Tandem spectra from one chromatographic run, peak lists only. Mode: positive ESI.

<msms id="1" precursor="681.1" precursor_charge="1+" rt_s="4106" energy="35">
<mass>359.1 353.0 329.1 314.0 260.0</mass>
<intensity>96 45 999 146 32</intensity>
</msms>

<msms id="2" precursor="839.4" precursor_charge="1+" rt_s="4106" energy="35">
<mass>823.4 822.3 821.3 796.6 769.7 762.5 761.5 730.4 681.5 493.1</mass>
<intensity>203 179 999 195 177 375 685 175 169 155</intensity>
</msms>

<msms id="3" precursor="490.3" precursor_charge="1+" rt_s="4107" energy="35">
<mass>472.2 184.0</mass>
<intensity>504 999</intensity>
</msms>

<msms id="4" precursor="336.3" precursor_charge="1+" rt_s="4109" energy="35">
<mass>277.2</mass>
<intensity>999</intensity>
</msms>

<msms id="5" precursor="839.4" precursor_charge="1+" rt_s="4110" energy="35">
<mass>821.3 820.3 802.5 792.9 763.1 761.6 760.5 745.7 683.5 658.4</mass>
<intensity>302 523 133 223 123 226 999 101 123 277</intensity>
</msms>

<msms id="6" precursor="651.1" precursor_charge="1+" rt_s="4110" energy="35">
<mass>329.1 323.1 314.0 269.0</mass>
<intensity>999 61 117 48</intensity>
</msms>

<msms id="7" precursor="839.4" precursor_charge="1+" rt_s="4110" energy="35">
<mass>822.2 821.5 803.4 793.6 762.6 761.3 740.6 734.4 667.3 659.4</mass>
<intensity>135 999 241 120 168 312 135 237 189 141</intensity>
</msms>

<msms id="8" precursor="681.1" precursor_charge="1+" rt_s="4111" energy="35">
<mass>359.1 353.1 329.0 314.0</mass>
<intensity>85 39 999 159</intensity>
</msms>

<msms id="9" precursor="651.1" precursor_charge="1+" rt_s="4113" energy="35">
<mass>329.1 323.0 314.2 269.1 230.0</mass>
<intensity>999 66 100 45 38</intensity>
</msms>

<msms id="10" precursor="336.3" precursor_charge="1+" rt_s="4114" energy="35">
<mass>278.2 277.2</mass>
<intensity>999 313</intensity>
</msms>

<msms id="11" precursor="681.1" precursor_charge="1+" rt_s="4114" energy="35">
<mass>359.2 353.1 329.1 314.1</mass>
<intensity>82 49 999 163</intensity>
</msms>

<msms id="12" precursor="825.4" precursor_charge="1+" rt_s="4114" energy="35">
<mass>809.8 809.2 798.0 782.4 736.0 711.1 707.3 669.4 662.3 475.5</mass>
<intensity>543 584 344 320 680 999 373 427 455 320</intensity>
</msms>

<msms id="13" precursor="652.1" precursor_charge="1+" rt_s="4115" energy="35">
<mass>330.1 329.0 324.0 323.0 315.2 314.1 270.1 269.0</mass>
<intensity>819 999 47 57 69 123 36 53</intensity>
</msms>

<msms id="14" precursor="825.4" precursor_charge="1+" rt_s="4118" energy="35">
<mass>806.2 748.9 730.9 713.4 667.0 661.2 639.5 444.2 439.4 301.1</mass>
<intensity>710 445 999 562 468 440 448 501 470 628</intensity>
</msms>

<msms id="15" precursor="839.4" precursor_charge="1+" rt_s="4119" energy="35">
<mass>821.3 820.4 793.4 792.8 761.5 760.5 756.5 599.6 598.7 554.3</mass>
<intensity>566 628 98 267 222 999 102 191 111 99</intensity>
</msms>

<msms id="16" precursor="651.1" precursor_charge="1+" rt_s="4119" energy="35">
<mass>329.0 323.1 314.0 269.0</mass>
<intensity>999 54 112 44</intensity>
</msms>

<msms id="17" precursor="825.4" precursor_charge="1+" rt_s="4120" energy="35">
<mass>808.3 794.6 780.1 728.9 704.3 664.4 584.5 563.3 519.6 453.2</mass>
<intensity>999 269 307 388 350 334 91 118 192 288</intensity>
</msms>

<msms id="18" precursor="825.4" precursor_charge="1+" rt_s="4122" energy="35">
<mass>807.8 806.1 797.3 788.8 774.3 749.3 690.3 638.5 570.5 536.2</mass>
<intensity>607 426 376 457 398 999 417 612 559 358</intensity>
</msms>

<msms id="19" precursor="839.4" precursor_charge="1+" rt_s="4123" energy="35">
<mass>821.6 820.4 807.2 793.1 761.4 760.6 677.4 676.2 598.4 514.6</mass>
<intensity>177 999 470 256 337 881 331 180 175 171</intensity>
</msms>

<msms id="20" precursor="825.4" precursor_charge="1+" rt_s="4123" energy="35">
<mass>795.7 789.6 780.7 664.1 575.5 539.1 488.3 483.1 480.0 324.3</mass>
<intensity>765 509 939 810 999 507 801 652 526 544</intensity>
</msms>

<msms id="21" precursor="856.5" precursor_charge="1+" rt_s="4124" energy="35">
<mass>793.0 775.0 717.1 699.1 673.1 671.2 457.2 439.2 421.3 353.3</mass>
<intensity>999 521 885 194 141 148 556 536 179 281</intensity>
</msms>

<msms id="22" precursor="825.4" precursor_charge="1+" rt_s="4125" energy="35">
<mass>807.1 795.1 733.4 732.6 720.7 669.4 644.8 518.2 471.3 445.3</mass>
<intensity>999 326 516 374 981 424 369 375 482 366</intensity>
</msms>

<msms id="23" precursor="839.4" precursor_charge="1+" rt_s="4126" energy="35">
<mass>821.3 792.9 779.3 761.4 760.5 759.8 612.7 583.3 503.0 403.4</mass>
<intensity>284 236 281 408 999 223 127 133 342 145</intensity>
</msms>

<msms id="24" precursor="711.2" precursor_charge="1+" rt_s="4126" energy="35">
<mass>359.1 353.1 344.2 260.0</mass>
<intensity>999 72 116 41</intensity>
</msms>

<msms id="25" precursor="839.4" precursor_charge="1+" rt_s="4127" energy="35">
<mass>822.4 821.5 808.2 762.5 761.4 759.6 726.4 717.5 677.2 548.1</mass>
<intensity>353 345 230 478 999 317 282 491 273 225</intensity>
</msms>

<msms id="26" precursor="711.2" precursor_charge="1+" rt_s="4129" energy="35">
<mass>359.1 353.1 344.1 260.1</mass>
<intensity>999 78 103 48</intensity>
</msms>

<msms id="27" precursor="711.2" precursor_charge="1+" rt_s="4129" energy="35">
<mass>360.1 359.1 353.0 344.1 260.1</mass>
<intensity>184 999 78 98 45</intensity>
</msms>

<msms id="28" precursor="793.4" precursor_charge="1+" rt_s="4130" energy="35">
<mass>774.8 748.9 747.5 746.7 717.3 699.5 674.1 630.5 456.9 439.0</mass>
<intensity>999 296 232 292 842 380 307 148 376 160</intensity>
</msms>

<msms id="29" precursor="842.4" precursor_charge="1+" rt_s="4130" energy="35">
<mass>825.1 824.3 806.6 761.1 731.0 713.2 641.3 471.2 453.3 451.4</mass>
<intensity>384 518 591 249 748 405 249 999 659 259</intensity>
</msms>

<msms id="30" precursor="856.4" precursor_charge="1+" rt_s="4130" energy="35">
<mass>838.3 820.9 792.9 775.0 747.2 717.0 699.1 457.2 439.1 421.2</mass>
<intensity>142 133 999 426 169 894 214 363 608 214</intensity>
</msms>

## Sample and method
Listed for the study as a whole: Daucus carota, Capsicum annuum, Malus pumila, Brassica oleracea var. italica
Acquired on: LTQ-FT (Thermo Fisher Scientific)
This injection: organism: Spinacia oleracea; tissue: shoot; isolate: KDRI2022_SE62_KP013
Dataset: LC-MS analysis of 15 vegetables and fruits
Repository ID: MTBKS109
